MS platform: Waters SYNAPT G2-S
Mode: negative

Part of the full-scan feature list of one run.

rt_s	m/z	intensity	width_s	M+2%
678	671.464	6.9e2	35	-
678	818.554	5.9e2	7	-
678	796.536	5.5e2	21	-
678	786.489	5.2e2	5	-
678	773.584	5.0e2	16	-
678	755.484	4.7e2	21	-
678	845.671	4.5e2	13	-
678	784.481	4.3e2	7	-
679	850.465	2.7e3	35	-
679	868.473	2.0e3	19	-
679	307.195	1.1e3	80	-
679	854.512	9.4e2	14	-
679	808.545	7.5e2	21	-
679	902.497	7.4e2	9	-
679	880.601	6.3e2	8	-
679	906.501	6.1e2	19	-
679	663.442	5.8e2	21	-
679	754.501	5.6e2	8	-
679	798.452	4.9e2	7	-
679	826.523	4.7e2	23	-
680	800.453	2.9e3	72	-
680	692.618	2.1e3	25	-
680	852.476	1.2e3	31	-
680	846.480	1.2e3	10	-
680	694.631	9.1e2	28	-
680	876.511	6.1e2	9	-
681	838.432	1.7e3	16	-
681	868.480	1.7e3	8	-
681	715.490	1.4e3	22	-
681	845.494	1.1e3	16	-
681	874.455	9.1e2	6	-
681	759.507	6.5e2	12	-
681	893.486	4.7e2	8	-
681	889.491	4.3e2	14	-
683	771.515	4.1e3	35	-
683	661.437	3.5e3	58	-
683	421.272	2.7e3	21	-
683	769.499	2.5e3	19	-
683	823.438	2.1e3	22	-
683	721.495	1.3e3	5	-
